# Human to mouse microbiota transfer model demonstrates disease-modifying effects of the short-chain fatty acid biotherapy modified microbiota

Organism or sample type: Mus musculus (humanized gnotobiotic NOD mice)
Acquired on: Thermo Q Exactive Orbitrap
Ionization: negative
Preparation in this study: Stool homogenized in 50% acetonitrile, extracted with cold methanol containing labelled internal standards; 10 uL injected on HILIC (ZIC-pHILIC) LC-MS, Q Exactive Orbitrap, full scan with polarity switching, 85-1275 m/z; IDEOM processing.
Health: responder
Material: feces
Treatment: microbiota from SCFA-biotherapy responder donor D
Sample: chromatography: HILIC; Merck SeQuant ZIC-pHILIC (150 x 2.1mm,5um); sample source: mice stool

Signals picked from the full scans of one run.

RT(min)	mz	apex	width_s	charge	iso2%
10.94	270.110	4.3e5	18	-	-
10.94	168.066	3.6e5	36	-	-
10.95	131.035	1.1e6	24	-	-
10.95	223.083	7.2e5	20	-	-
10.95	248.077	5.5e5	56	-	-
10.95	196.028	4.5e5	15	-	-
10.95	305.018	4.0e5	10	-	-
10.95	448.161	4.0e5	11	-	-
10.97	299.136	2.7e6	35	-	-
10.97	181.087	1.1e6	16	-	-
10.97	322.115	8.1e5	28	-	-
10.97	276.097	7.8e5	15	-	-
10.97	250.039	6.3e5	17	-	-
10.97	108.050	5.3e5	13	-	-
10.97	415.087	5.0e5	18	-	-
10.97	128.071	4.8e5	28	-	-
10.97	158.064	4.4e5	8	-	-
10.97	241.071	3.3e5	51	-	-
10.97	306.099	3.2e5	8	-	-
10.98	365.098	1.9e6	11	1	-
10.98	563.139	1.2e6	27	-	-
10.98	261.061	6.1e5	21	-	-
10.98	197.022	4.3e5	14	-	-
10.98	295.129	4.2e5	26	-	-
10.98	201.077	3.9e5	14	-	-
10.98	318.138	3.5e5	8	-	-
10.98	213.041	3.3e5	15	-	-
11.00	137.104	2.1e6	17	-	-
11.00	303.120	8.4e5	66	-	-
11.00	159.042	5.6e5	13	-	-
11.00	310.018	3.8e5	13	-	-
11.00	326.088	3.5e5	11	-	-
11.00	394.161	3.5e5	9	-	-
11.01	120.050	1.6e6	12	-	-
11.01	175.024	1.4e6	15	-	-
11.01	254.103	8.5e5	15	-	-
11.01	201.040	6.4e5	36	-	-
11.01	273.087	5.7e5	13	-	-
11.01	382.172	5.1e5	13	-	-
11.01	216.051	4.6e5	17	-	-
11.01	178.072	4.0e5	15	-	-
11.03	259.093	1.3e6	18	-	-
11.03	323.077	8.3e5	14	-	-
11.03	115.003	5.9e5	31	-	-
11.03	150.042	5.8e5	15	-	-
11.03	301.140	4.4e5	15	-	-
11.03	111.045	4.2e5	22	-	-
11.03	221.030	4.1e5	12	-	-
11.03	364.123	3.8e5	10	-	-
11.03	248.018	3.5e5	15	-	-
11.04	313.116	6.3e5	16	-	-
11.04	144.030	6.2e5	19	-	-
11.04	274.105	6.1e5	12	-	-
11.04	181.060	4.8e5	17	-	-
11.04	251.023	4.2e5	18	-	-
11.04	366.130	4.0e5	9	-	-
11.04	117.019	3.6e5	40	-	-
11.06	231.050	2.5e6	30	1	-
11.06	147.030	2.4e6	15	-	-
11.06	256.082	8.8e5	56	-	-
11.06	341.086	5.4e5	18	-	-
11.06	250.072	4.2e5	22	-	-
11.06	138.020	3.7e5	20	-	-
11.06	172.109	3.3e5	10	-	-
11.07	176.056	2.4e6	26	1	-
11.07	182.013	1.5e6	13	-	-
11.07	369.141	7.8e5	37	-	-
11.07	241.083	7.4e5	21	-	-
11.07	315.120	5.6e5	23	-	-
11.07	445.139	5.0e5	15	-	-
11.07	213.052	3.8e5	16	-	-
11.07	443.177	3.6e5	35	-	-
11.07	141.019	3.3e5	15	-	-
11.07	191.020	3.3e5	19	-	-
11.09	214.072	2.8e6	25	1	-
11.09	360.141	8.2e5	17	-	-
11.09	155.035	5.0e5	20	-	-
11.09	137.024	3.7e5	22	-	-
11.09	298.056	3.6e5	13	-	-
11.10	276.073	2.3e6	16	-	-
11.10	263.089	3.7e5	18	-	-
11.12	277.129	8.2e5	26	-	-
11.12	171.077	3.9e5	17	-	-
11.12	279.097	3.7e5	24	-	-
11.13	218.066	1.2e6	27	-	-
11.13	332.077	9.0e5	21	-	-
11.13	245.114	7.1e5	16	-	-
11.13	385.173	5.8e5	15	-	-
11.13	174.041	4.5e5	33	-	-
11.13	234.052	3.5e5	11	-	-
11.15	137.035	8.8e5	18	-	-
11.15	252.087	5.3e5	55	-	-
11.15	291.071	3.8e5	26	-	-
11.15	173.101	3.8e5	37	-	-
11.15	243.061	3.7e5	26	-	-
11.15	204.059	3.6e5	12	-	-
11.15	513.138	3.6e5	15	-	-
11.16	204.030	2.0e6	17	-	-
11.16	182.057	1.9e6	21	1	-
11.16	261.134	4.8e5	17	-	-
